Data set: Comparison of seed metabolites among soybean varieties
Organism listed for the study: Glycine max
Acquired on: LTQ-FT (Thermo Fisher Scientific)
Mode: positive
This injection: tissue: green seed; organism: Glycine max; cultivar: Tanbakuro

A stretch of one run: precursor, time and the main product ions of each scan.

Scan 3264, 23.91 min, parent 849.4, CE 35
|Mass|rel_int|
|:---|:---|
|275.3|6|
|303.2|10|
|304.3|3|
|321.1|18|
|339.0|24|
|345.3|3|
|357.2|16|
|439.1|3|
|457.1|3|
|473.3|11|
|533.2|4|
|551.1|25|
|552.2|6|
|565.1|4|
|569.1|30|
|570.1|4|
|587.1|69|
|588.2|17|
|604.5|9|
|605.2|100|
|606.3|25|
|813.1|13|

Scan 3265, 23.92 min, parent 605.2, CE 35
|Mass|rel_int|
|:---|:---|
|189.1|9|
|197.3|6|
|207.1|44|
|225.0|25|
|257.2|8|
|275.2|28|
|285.1|21|
|303.3|21|
|321.1|41|
|339.0|17|
|345.2|18|
|357.0|50|
|358.1|8|
|393.3|16|
|395.4|46|
|435.2|5|
|473.2|20|
|533.2|10|
|551.1|34|
|569.1|65|
|587.2|100|
|588.3|9|

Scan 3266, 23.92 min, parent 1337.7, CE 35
|Mass|rel_int|
|:---|:---|
|405.6|19|
|421.3|12|
|423.5|80|
|441.4|40|
|567.3|12|
|569.2|14|
|581.3|42|
|598.8|33|
|599.5|100|
|604.8|10|
|617.1|54|
|689.4|12|
|749.0|10|
|779.2|13|
|797.1|36|
|853.1|10|
|924.9|13|
|942.8|19|
|1189.6|11|
|1190.7|48|
|1191.3|96|
|1298.8|14|

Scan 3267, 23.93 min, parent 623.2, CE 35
|Mass|rel_int|
|:---|:---|
|357.0|18|
|361.2|8|
|379.2|13|
|381.0|7|
|397.1|13|
|411.2|54|
|412.3|26|
|413.4|18|
|450.2|10|
|460.0|14|
|469.0|36|
|469.7|10|
|541.5|12|
|548.3|8|
|550.1|15|
|569.1|10|
|587.2|18|
|591.4|9|
|593.6|8|
|605.1|21|
|606.3|13|
|607.3|100|

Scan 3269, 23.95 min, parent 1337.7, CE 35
|Mass|rel_int|
|:---|:---|
|405.3|6|
|421.6|5|
|423.3|37|
|441.3|40|
|515.6|5|
|570.7|8|
|581.4|53|
|599.3|97|
|605.3|6|
|616.8|25|
|617.4|20|
|635.2|9|
|781.2|6|
|797.2|15|
|834.9|7|
|943.1|9|
|1010.8|8|
|1027.5|6|
|1174.7|8|
|1189.1|9|
|1191.0|100|
|1315.6|6|

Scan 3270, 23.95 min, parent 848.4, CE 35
|Mass|rel_int|
|:---|:---|
|275.4|7|
|284.9|6|
|303.2|14|
|321.2|16|
|339.0|19|
|357.1|24|
|421.3|3|
|457.4|4|
|473.2|14|
|533.2|3|
|551.1|18|
|552.1|3|
|565.5|4|
|568.6|3|
|569.3|20|
|586.4|6|
|587.2|52|
|588.4|4|
|605.1|100|
|606.3|10|
|777.6|3|
|798.3|5|

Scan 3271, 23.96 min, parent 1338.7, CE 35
|Mass|rel_int|
|:---|:---|
|405.5|11|
|423.4|33|
|441.2|40|
|552.7|6|
|569.8|4|
|581.4|37|
|599.3|100|
|600.3|8|
|605.1|6|
|616.5|10|
|617.1|37|
|635.0|13|
|779.0|4|
|780.8|5|
|797.0|16|
|798.1|4|
|835.1|4|
|853.0|11|
|942.9|8|
|1190.3|14|
|1191.1|69|
|1192.0|10|

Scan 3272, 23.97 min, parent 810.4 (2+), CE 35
|Mass|rel_int|
|:---|:---|
|666.2|16|
|667.1|3|
|680.1|57|
|681.0|13|
|722.6|19|
|727.7|6|
|728.6|3|
|736.7|100|
|737.6|19|
|787.9|7|
|788.5|7|
|793.6|8|
|994.5|5|
|995.5|3|
|1065.6|8|
|1066.6|4|
|1164.6|20|
|1165.5|14|
|1166.5|5|
|1221.6|9|
|1222.6|8|
|1223.6|3|

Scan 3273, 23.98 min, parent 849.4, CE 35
|Mass|rel_int|
|:---|:---|
|275.3|16|
|303.1|14|
|315.1|5|
|321.2|32|
|339.0|26|
|345.1|5|
|356.5|9|
|357.2|20|
|425.2|7|
|429.2|5|
|473.2|14|
|533.2|5|
|551.1|16|
|565.2|9|
|569.1|29|
|570.0|4|
|583.1|7|
|587.2|50|
|588.2|17|
|605.1|100|
|606.0|18|
|813.2|5|

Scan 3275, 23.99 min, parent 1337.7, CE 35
|Mass|rel_int|
|:---|:---|
|405.4|8|
|423.4|43|
|441.3|33|
|581.4|45|
|599.2|88|
|605.0|5|
|615.2|5|
|616.7|22|
|617.4|31|
|634.9|11|
|671.3|5|
|797.1|14|
|825.2|4|
|851.5|6|
|853.1|7|
|1028.9|5|
|1170.7|9|
|1174.6|5|
|1189.4|9|
|1190.5|17|
|1191.2|100|
|1267.1|3|

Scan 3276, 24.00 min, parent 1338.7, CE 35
|Mass|rel_int|
|:---|:---|
|377.0|4|
|405.4|4|
|423.5|40|
|441.3|23|
|551.7|5|
|581.4|42|
|582.6|7|
|599.2|100|
|600.2|7|
|616.9|44|
|618.0|4|
|634.7|4|
|635.4|4|
|707.0|4|
|797.1|21|
|798.8|3|
|853.0|16|
|943.0|7|
|1174.7|4|
|1190.5|20|
|1191.1|79|
|1192.1|17|

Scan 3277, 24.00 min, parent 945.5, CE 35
|Mass|rel_int|
|:---|:---|
|421.3|62|
|423.5|32|
|424.5|16|
|439.3|70|
|440.7|10|
|441.4|40|
|442.4|13|
|457.4|14|
|553.2|10|
|571.2|19|
|579.3|18|
|581.5|17|
|597.3|39|
|599.3|52|
|600.2|30|
|614.8|9|
|615.4|55|
|617.0|40|
|618.3|19|
|634.8|9|
|797.1|100|
|798.2|43|

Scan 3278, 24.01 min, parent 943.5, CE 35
|Mass|rel_int|
|:---|:---|
|305.1|3|
|365.2|2|
|383.5|2|
|405.5|5|
|411.4|3|
|421.3|3|
|423.4|45|
|441.4|58|
|442.4|5|
|458.5|2|
|581.3|22|
|599.2|79|
|600.5|2|
|605.0|10|
|617.0|50|
|617.7|2|
|635.1|7|
|767.0|3|
|778.9|2|
|781.0|4|
|797.1|100|
|798.3|5|

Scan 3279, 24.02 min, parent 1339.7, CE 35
|Mass|rel_int|
|:---|:---|
|405.4|16|
|423.3|38|
|424.4|10|
|441.4|38|
|442.2|5|
|581.3|28|
|582.5|9|
|599.2|93|
|600.2|29|
|617.0|45|
|618.0|11|
|635.1|10|
|763.0|7|
|778.9|6|
|797.1|20|
|798.4|6|
|853.1|9|
|942.7|5|
|943.5|6|
|1191.1|100|
|1192.1|48|
|1193.1|5|

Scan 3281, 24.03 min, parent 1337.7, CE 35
|Mass|rel_int|
|:---|:---|
|405.5|22|
|423.5|60|
|441.3|39|
|516.7|7|
|581.4|37|
|582.2|6|
|587.1|9|
|599.3|100|
|616.9|37|
|635.1|18|
|671.2|5|
|763.0|7|
|779.3|8|
|797.1|10|
|835.1|5|
|852.9|13|
|864.6|6|
|1119.8|5|
|1154.9|8|
|1189.3|7|
|1190.3|13|
|1191.1|77|

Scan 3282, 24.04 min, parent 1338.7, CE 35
|Mass|rel_int|
|:---|:---|
|377.0|7|
|405.4|13|
|423.4|51|
|441.1|30|
|551.6|5|
|581.4|36|
|582.5|9|
|598.6|15|
|599.3|97|
|600.2|15|
|616.9|44|
|617.6|18|
|635.1|11|
|689.3|5|
|762.9|4|
|797.2|36|
|853.2|11|
|864.9|6|
|883.1|6|
|1190.4|15|
|1191.1|100|
|1192.1|13|

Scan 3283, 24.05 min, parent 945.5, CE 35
|Mass|rel_int|
|:---|:---|
|421.3|100|
|422.7|15|
|423.5|44|
|439.4|77|
|441.3|51|
|442.2|28|
|457.4|39|
|552.3|13|
|553.5|17|
|571.4|30|
|579.5|31|
|581.3|14|
|597.4|69|
|599.3|75|
|600.5|35|
|615.3|62|
|616.4|16|
|617.1|16|
|618.1|32|
|635.2|13|
|797.1|89|
|798.2|72|

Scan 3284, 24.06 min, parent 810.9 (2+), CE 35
|Mass|rel_int|
|:---|:---|
|308.2|5|
|666.1|33|
|667.0|8|
|680.2|92|
|681.1|21|
|722.4|13|
|723.0|20|
|727.8|4|
|736.4|90|
|737.1|100|
|738.1|6|
|788.2|18|
|792.5|4|
|793.6|11|
|994.4|6|
|1065.5|15|
|1066.5|6|
|1164.6|27|
|1165.6|16|
|1166.6|6|
|1221.7|12|
|1222.6|8|

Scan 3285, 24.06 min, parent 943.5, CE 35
|Mass|rel_int|
|:---|:---|
|338.8|4|
|365.0|4|
|405.1|7|
|423.5|35|
|431.4|4|
|441.3|65|
|569.1|5|
|570.5|5|
|581.4|28|
|597.4|4|
|599.2|100|
|600.4|7|
|604.9|17|
|617.2|41|
|635.0|18|
|686.1|11|
|726.8|7|
|778.6|4|
|781.1|8|
|797.1|97|
|828.2|5|
|861.1|6|

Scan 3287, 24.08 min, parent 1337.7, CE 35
|Mass|rel_int|
|:---|:---|
|406.9|9|
|423.3|48|
|424.7|9|
|441.3|33|
|503.3|8|
|552.9|10|
|581.0|35|
|581.7|7|
|599.3|100|
|600.4|8|
|617.1|25|
|635.2|13|
|671.3|10|
|796.8|14|
|874.6|9|
|1010.1|12|
|1131.5|15|
|1174.8|10|
|1189.1|70|
|1190.2|36|
|1191.1|80|
|1252.5|8|

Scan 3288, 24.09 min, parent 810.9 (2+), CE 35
|Mass|rel_int|
|:---|:---|
|308.3|2|
|666.2|22|
|667.3|3|
|680.1|54|
|681.1|14|
|722.7|17|
|723.6|4|
|728.1|3|
|736.6|100|
|737.6|16|
|788.2|18|
|789.2|4|
|793.1|6|
|994.7|4|
|995.5|3|
|1065.6|9|
|1066.6|4|
|1164.5|15|
|1165.5|12|
|1166.6|4|
|1221.6|11|
|1222.7|5|

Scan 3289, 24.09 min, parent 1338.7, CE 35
|Mass|rel_int|
|:---|:---|
|387.6|8|
|423.2|17|
|424.7|27|
|441.3|53|
|552.9|13|
|567.4|11|
|581.3|28|
|582.2|11|
|599.2|100|
|600.4|12|
|615.2|11|
|616.4|14|
|617.2|47|
|689.1|8|
|689.9|9|
|747.3|15|
|779.2|11|
|797.3|26|
|797.9|9|
|1190.1|33|
|1191.0|90|
|1192.1|29|

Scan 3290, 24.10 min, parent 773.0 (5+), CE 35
|Mass|rel_int|
|:---|:---|
|741.9|1|
|748.3|2|
|753.0|2|
|753.7|11|
|895.0|2|
|904.7|3|
|905.4|6|
|910.0|2|
|913.6|1|
|917.0|4|
|924.0|3|
|925.0|2|
|926.7|2|
|929.7|20|
|930.6|3|
|934.7|7|
|937.0|2|
|937.9|9|
|938.7|2|
|941.1|11|
|941.9|100|
|943.2|2|

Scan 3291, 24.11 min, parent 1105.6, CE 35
|Mass|rel_int|
|:---|:---|
|405.0|23|
|423.3|72|
|455.4|36|
|487.5|15|
|581.6|81|
|599.3|42|
|608.5|25|
|613.4|51|
|634.4|27|
|665.3|55|
|666.3|100|
|667.4|77|
|761.3|20|
|778.9|42|
|893.5|22|
|894.4|27|
|941.0|41|
|942.3|22|
|959.1|58|
|1045.5|91|
|1046.4|25|
|1085.6|56|

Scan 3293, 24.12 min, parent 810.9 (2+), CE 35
|Mass|rel_int|
|:---|:---|
|308.3|6|
|665.9|17|
|666.6|22|
|680.1|100|
|681.2|21|
|722.5|23|
|728.8|6|
|736.4|84|
|737.1|83|
|738.1|7|
|788.2|27|
|789.1|11|
|793.6|17|
|794.6|6|
|994.5|7|
|1065.5|16|
|1066.5|10|
|1164.6|30|
|1165.6|19|
|1166.7|4|
|1221.7|17|
|1222.7|9|

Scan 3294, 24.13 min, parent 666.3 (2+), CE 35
|Mass|rel_int|
|:---|:---|
|249.0|32|
|282.3|25|
|359.2|27|
|379.3|34|
|387.9|29|
|407.0|27|
|415.3|59|
|455.0|51|
|460.1|39|
|503.2|100|
|512.0|43|
|554.2|25|
|575.3|28|
|593.0|52|
|599.4|89|
|631.4|37|
|632.7|23|
|648.3|32|
|761.3|67|
|775.2|56|
|847.3|34|
|993.3|25|

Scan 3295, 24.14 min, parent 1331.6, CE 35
|Mass|rel_int|
|:---|:---|
|423.5|12|
|599.3|23|
|631.4|27|
|739.2|13|
|1023.1|64|
|1029.7|21|
|1139.3|39|
|1184.1|18|
|1185.7|36|
|1202.3|15|
|1219.7|24|
|1233.5|37|
|1262.0|16|
|1267.7|10|
|1268.8|38|
|1282.5|19|
|1284.3|16|
|1286.8|100|
|1287.5|48|
|1303.7|43|
|1308.1|41|
|1310.8|25|

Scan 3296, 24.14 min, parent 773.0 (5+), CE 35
|Mass|rel_int|
|:---|:---|
|730.6|2|
|738.7|2|
|753.8|11|
|755.7|3|
|895.0|2|
|905.1|5|
|905.8|3|
|909.6|3|
|916.8|2|
|920.3|2|
|924.1|5|
|929.7|25|
|930.6|7|
|933.0|2|
|934.5|6|
|935.4|3|
|937.3|5|
|938.0|5|
|938.9|3|
|941.5|100|
|942.3|84|
|943.2|3|

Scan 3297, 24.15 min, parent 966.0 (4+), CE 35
|Mass|rel_int|
|:---|:---|
|912.8|35|
|920.0|87|
|920.8|28|
|936.9|52|
|941.5|91|
|942.1|54|
|951.0|65|
|1153.9|39|
|1154.6|49|
|1168.8|23|
|1195.8|24|
|1201.0|23|
|1201.9|25|
|1206.8|60|
|1210.0|29|
|1210.8|29|
|1215.8|79|
|1216.6|100|
|1222.5|25|
|1239.3|35|
|1254.9|97|
|1255.7|29|

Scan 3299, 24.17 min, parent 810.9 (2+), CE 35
|Mass|rel_int|
|:---|:---|
|626.4|3|
|666.1|21|
|667.2|4|
|680.1|58|
|680.9|7|
|681.7|5|
|722.4|11|
|723.1|9|
|728.2|5|
|736.6|100|
|737.6|23|
|788.1|17|
|792.9|3|
|793.7|7|
|994.5|6|
|1065.6|8|
|1066.5|5|
|1164.6|23|
|1165.6|12|
|1166.6|4|
|1221.6|9|
|1222.6|4|

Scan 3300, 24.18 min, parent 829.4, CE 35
|Mass|rel_int|
|:---|:---|
|255.0|20|
|275.2|18|
|279.1|24|
|303.1|18|
|407.1|28|
|455.3|43|
|465.1|28|
|472.5|31|
|527.1|29|
|562.9|23|
|569.3|25|
|587.0|100|
|605.1|33|
|611.9|30|
|665.3|40|
|744.4|23|
|753.5|62|
|775.4|26|
|787.2|27|
|793.1|100|
|810.2|29|
|811.3|53|

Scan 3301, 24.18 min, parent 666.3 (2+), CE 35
|Mass|rel_int|
|:---|:---|
|322.2|13|
|379.2|20|
|397.2|14|
|406.2|14|
|415.2|60|
|424.0|21|
|455.1|19|
|469.2|17|
|469.9|25|
|503.1|94|
|563.2|23|
|581.2|27|
|593.2|100|
|599.4|22|
|757.2|13|
|811.0|16|
|847.2|72|
|848.3|15|
|937.2|25|
|990.4|16|
|1023.2|46|
|1043.1|16|

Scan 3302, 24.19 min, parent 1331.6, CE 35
|Mass|rel_int|
|:---|:---|
|419.3|15|
|577.2|15|
|595.3|24|
|631.6|19|
|739.1|16|
|775.2|16|
|847.2|25|
|1022.9|92|
|1139.6|39|
|1150.9|24|
|1158.4|23|
|1169.3|27|
|1185.3|77|
|1247.9|16|
|1248.8|27|
|1257.6|25|
|1258.7|24|
|1262.0|75|
|1267.7|32|
|1281.9|26|
|1304.8|100|
|1307.6|16|

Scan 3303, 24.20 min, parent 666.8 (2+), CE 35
|Mass|rel_int|
|:---|:---|
|378.9|8|
|396.9|8|
|406.5|24|
|415.1|18|
|415.9|8|
|424.1|10|
|461.1|12|
|469.3|36|
|503.0|33|
|512.0|21|
|558.3|8|
|585.0|24|
|593.0|100|
|593.7|30|
|599.2|21|
|761.0|15|
|829.1|12|
|847.3|42|
|848.4|16|
|937.2|13|
|1023.2|53|
|1024.3|14|

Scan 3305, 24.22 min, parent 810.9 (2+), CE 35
|Mass|rel_int|
|:---|:---|
|308.2|4|
|666.1|17|
|667.0|3|
|680.1|55|
|681.1|13|
|722.6|16|
|727.7|6|
|736.7|100|
|737.7|20|
|788.1|14|
|789.2|7|
|793.3|7|
|794.2|5|
|994.5|5|
|995.5|2|
|1065.5|8|
|1066.5|4|
|1164.6|19|
|1165.6|12|
|1166.6|3|
|1221.6|6|
|1222.6|5|

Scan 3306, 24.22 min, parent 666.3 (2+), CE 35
|Mass|rel_int|
|:---|:---|
|231.1|8|
|291.2|10|
|396.9|6|
|406.1|10|
|415.2|25|
|424.0|12|
|469.0|43|
|503.0|52|
|512.0|17|
|542.2|11|
|581.1|16|
|585.1|7|
|593.1|100|
|593.7|12|
|599.3|10|
|775.1|12|
|811.1|10|
|829.2|12|
|847.2|67|
|848.0|12|
|937.1|13|
|1023.1|40|

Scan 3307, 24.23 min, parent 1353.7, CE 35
|Mass|rel_int|
|:---|:---|
|405.5|18|
|421.2|32|
|422.1|25|
|438.9|30|
|439.6|72|
|447.1|25|
|457.5|24|
|521.1|26|
|579.4|51|
|581.7|25|
|597.4|100|
|615.4|42|
|633.3|25|
|703.1|28|
|813.4|34|
|832.6|26|
|843.3|20|
|853.6|20|
|996.8|18|
|1191.3|39|
|1297.1|40|
|1309.6|22|

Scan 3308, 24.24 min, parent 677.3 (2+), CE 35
|Mass|rel_int|
|:---|:---|
|246.9|13|
|343.1|10|
|391.1|9|
|411.1|7|
|417.6|9|
|439.3|10|
|457.2|8|
|506.2|8|
|515.6|11|
|603.7|30|
|609.2|7|
|622.2|17|
|639.2|11|
|650.1|15|
|657.5|8|
|791.8|28|
|792.8|25|
|943.4|8|
|956.9|11|
|975.1|100|
|976.4|16|
|1228.4|8|

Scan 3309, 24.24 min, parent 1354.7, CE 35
|Mass|rel_int|
|:---|:---|
|419.4|9|
|421.5|27|
|439.4|33|
|451.3|8|
|457.3|15|
|568.2|10|
|571.6|12|
|579.5|15|
|597.0|15|
|598.5|9|
|599.5|13|
|615.4|100|
|616.7|40|
|632.9|26|
|713.6|10|
|834.2|9|
|835.1|12|
|852.9|20|
|975.3|9|
|1190.7|29|
|1309.4|11|
|1331.3|13|

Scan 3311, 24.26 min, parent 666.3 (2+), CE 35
|Mass|rel_int|
|:---|:---|
|397.1|7|
|406.3|13|
|415.1|20|
|437.4|7|
|469.1|37|
|469.9|7|
|503.1|35|
|512.1|8|
|563.3|11|
|576.1|6|
|584.9|8|
|593.0|100|
|593.8|13|
|599.0|12|
|631.0|6|
|775.1|14|
|811.2|12|
|829.1|8|
|847.2|48|
|937.0|8|
|1023.2|31|
|1024.1|6|

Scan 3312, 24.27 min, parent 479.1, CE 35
|Mass|rel_int|
|:---|:---|
|317.1|100|
|318.1|2|

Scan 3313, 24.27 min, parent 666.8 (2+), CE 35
|Mass|rel_int|
|:---|:---|
|406.3|8|
|415.3|14|
|437.4|4|
|455.4|4|
|469.3|25|
|497.2|6|
|503.2|33|
|512.0|14|
|542.1|4|
|563.2|6|
|585.0|11|
|593.2|100|
|599.3|4|
|631.0|5|
|775.0|6|
|811.2|6|
|829.2|7|
|847.2|26|
|848.1|9|
|937.1|7|
|1023.2|34|
|1024.1|8|

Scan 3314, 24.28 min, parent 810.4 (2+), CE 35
|Mass|rel_int|
|:---|:---|
|666.1|20|
|680.1|55|
|681.0|10|
|722.7|12|
|723.7|3|
|727.7|5|
|736.7|100|
|737.5|12|
|738.2|4|
|787.9|9|
|788.6|9|
|793.3|7|
|794.2|4|
|994.5|4|
|995.7|3|
|1065.6|9|
|1066.5|6|
|1164.6|17|
|1165.6|13|
|1166.7|4|
|1221.6|11|
|1222.6|6|

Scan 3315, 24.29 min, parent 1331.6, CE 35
|Mass|rel_int|
|:---|:---|
|437.0|28|
|455.4|14|
|563.2|16|
|577.6|10|
|595.3|33|
|631.1|45|
|757.0|9|
|775.1|39|
|793.4|19|
|847.2|19|
|876.1|26|
|937.0|18|
|1022.7|11|
|1023.3|100|
|1184.7|31|
|1185.3|45|
|1191.2|13|
|1248.4|19|
|1252.8|12|
|1263.0|14|
|1299.3|23|
|1308.8|24|

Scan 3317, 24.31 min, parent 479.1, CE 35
|Mass|rel_int|
|:---|:---|
|317.1|100|
|318.1|3|

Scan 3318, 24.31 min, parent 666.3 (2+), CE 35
|Mass|rel_int|
|:---|:---|
|379.1|8|
|406.0|10|
|415.1|16|
|423.8|8|
|460.1|9|
|469.1|34|
|503.0|19|
|503.7|9|
|511.8|11|
|554.3|9|
|563.3|8|
|581.1|13|
|593.2|100|
|599.2|16|
|630.8|14|
|761.2|9|
|774.5|8|
|775.2|20|
|811.3|9|
|847.1|35|
|936.6|8|
|1023.2|30|

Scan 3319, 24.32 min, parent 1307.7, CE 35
|Mass|rel_int|
|:---|:---|
|405.3|16|
|423.4|41|
|514.2|31|
|852.7|23|
|860.2|17|
|1097.5|19|
|1099.3|16|
|1107.3|33|
|1151.7|21|
|1197.0|31|
|1201.1|37|
|1206.4|83|
|1209.9|40|
|1212.0|29|
|1231.1|22|
|1239.1|19|
|1245.2|100|
|1253.6|53|
|1263.7|74|
|1268.2|47|
|1286.1|20|
|1287.3|27|

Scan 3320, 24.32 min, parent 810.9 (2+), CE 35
|Mass|rel_int|
|:---|:---|
|308.2|3|
|666.1|14|
|667.2|3|
|680.2|64|
|681.0|8|
|681.6|3|
|722.7|17|
|727.7|9|
|736.6|100|
|737.5|22|
|787.8|9|
|788.7|10|
|793.2|8|
|994.4|5|
|1065.5|9|
|1066.5|4|
|1164.7|21|
|1165.6|11|
|1166.6|3|
|1221.7|8|
|1222.6|6|
|1223.7|4|

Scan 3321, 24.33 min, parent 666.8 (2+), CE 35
|Mass|rel_int|
|:---|:---|
|406.5|12|
|415.2|17|
|455.3|14|
|469.1|31|
|469.8|9|
|503.0|30|
|512.1|28|
|554.4|16|
|567.4|13|
|575.1|16|
|585.1|31|
|593.2|100|
|594.2|13|
|599.2|20|
|635.0|22|
|635.7|11|
|648.0|10|
|775.0|18|
|829.0|10|
|847.0|25|
|1023.1|36|
|1024.2|10|

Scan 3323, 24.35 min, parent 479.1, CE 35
|Mass|rel_int|
|:---|:---|
|317.1|100|
|318.2|4|

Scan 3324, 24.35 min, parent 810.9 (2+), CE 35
|Mass|rel_int|
|:---|:---|
|666.1|25|
|667.0|5|
|680.1|100|
|681.1|17|
|714.3|4|
|722.7|25|
|723.8|4|
|727.8|13|
|736.4|90|
|737.0|86|
|738.0|10|
|780.6|6|
|788.3|24|
|793.3|9|
|994.4|6|
|1065.6|11|
|1066.7|7|
|1164.6|27|
|1165.6|12|
|1166.5|8|
|1221.6|15|
|1222.7|9|

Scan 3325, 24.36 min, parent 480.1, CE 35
|Mass|rel_int|
|:---|:---|
|317.1|100|
|318.1|14|

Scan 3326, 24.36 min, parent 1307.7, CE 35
|Mass|rel_int|
|:---|:---|
|440.3|38|
|441.6|41|
|447.9|7|
|599.6|13|
|605.1|29|
|763.2|16|
|908.4|43|
|1027.4|31|
|1154.6|81|
|1189.6|49|
|1193.7|67|
|1201.2|13|
|1211.4|59|
|1212.1|80|
|1216.1|86|
|1245.3|48|
|1247.4|35|
|1260.7|71|
|1268.7|24|
|1271.9|46|
|1282.8|100|
|1285.3|40|

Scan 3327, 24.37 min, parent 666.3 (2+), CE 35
|Mass|rel_int|
|:---|:---|
|388.0|27|
|415.5|31|
|469.2|43|
|482.1|23|
|494.2|51|
|503.0|49|
|513.1|17|
|554.2|41|
|593.0|100|
|599.3|27|
|602.8|18|
|631.3|18|
|633.5|24|
|647.3|19|
|761.0|15|
|775.2|23|
|829.3|26|
|847.0|23|
|1022.8|32|
|1023.8|33|
|1024.7|20|
|1043.0|19|

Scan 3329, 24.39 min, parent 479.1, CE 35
|Mass|rel_int|
|:---|:---|
|317.1|100|
|318.2|4|

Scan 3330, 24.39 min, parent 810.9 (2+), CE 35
|Mass|rel_int|
|:---|:---|
|308.2|3|
|665.8|10|
|666.6|10|
|680.1|63|
|681.1|13|
|722.7|17|
|723.7|3|
|727.8|6|
|736.6|100|
|737.6|22|
|780.3|3|
|787.9|9|
|788.6|11|
|793.2|9|
|794.1|5|
|1065.6|7|
|1066.6|5|
|1164.5|20|
|1165.5|13|
|1166.7|4|
|1221.6|9|
|1222.7|7|

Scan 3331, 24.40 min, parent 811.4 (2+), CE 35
|Mass|rel_int|
|:---|:---|
|665.9|15|
|666.5|12|
|679.8|60|
|680.6|57|
|681.6|5|
|722.4|14|
|723.2|16|
|727.8|10|
|736.3|100|
|737.1|88|
|738.1|14|
|788.2|26|
|789.0|5|
|793.6|13|
|994.5|5|
|1065.5|13|
|1066.6|6|
|1164.6|31|
|1165.6|18|
|1166.6|6|
|1221.6|15|
|1222.6|10|

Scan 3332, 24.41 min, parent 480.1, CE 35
|Mass|rel_int|
|:---|:---|
|317.1|100|
|318.2|16|

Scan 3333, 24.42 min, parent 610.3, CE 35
|Mass|rel_int|
|:---|:---|
|174.2|3|
|195.2|18|
|224.2|3|
|236.3|8|
|365.2|14|
|366.3|4|
|368.3|9|
|395.2|5|
|397.2|99|
|398.2|23|
|399.4|4|
|434.3|3|
|436.1|14|
|437.2|2|
|448.3|100|
|449.3|20|
|450.3|4|
|577.3|21|
|578.4|11|
|591.4|3|
|592.3|5|
|593.4|3|

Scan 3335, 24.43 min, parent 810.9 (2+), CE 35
|Mass|rel_int|
|:---|:---|
|308.2|6|
|666.2|28|
|667.1|7|
|671.6|5|
|680.2|93|
|681.1|17|
|722.7|29|
|723.6|6|
|727.7|9|
|736.5|100|
|737.1|84|
|738.1|10|
|788.2|26|
|789.1|4|
|793.6|12|
|994.5|8|
|1065.6|12|
|1164.6|33|
|1165.6|14|
|1166.5|6|
|1221.7|11|
|1222.8|9|

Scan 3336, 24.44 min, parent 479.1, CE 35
|Mass|rel_int|
|:---|:---|
|317.1|100|
|318.1|6|

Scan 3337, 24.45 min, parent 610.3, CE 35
|Mass|rel_int|
|:---|:---|
|174.1|3|
|195.1|18|
|224.1|2|
|236.2|8|
|348.3|3|
|365.2|9|
|366.3|4|
|368.2|10|
|369.3|3|
|395.3|4|
|397.2|100|
|398.3|27|
|399.4|3|
|434.2|3|
|436.3|9|
|437.3|3|
|448.3|96|
|449.3|20|
|450.3|4|
|577.4|19|
|578.4|9|
|592.3|3|

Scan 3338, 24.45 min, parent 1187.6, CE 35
|Mass|rel_int|
|:---|:---|
|420.8|15|
|449.1|31|
|456.5|29|
|457.7|15|
|507.0|34|
|547.3|17|
|582.9|39|
|601.2|100|
|602.3|27|
|609.4|28|
|744.4|26|
|777.5|18|
|811.5|37|
|981.9|25|
|1004.8|21|
|1024.7|68|
|1038.6|28|
|1106.2|40|
|1112.5|44|
|1125.3|50|
|1139.2|30|
|1140.8|22|
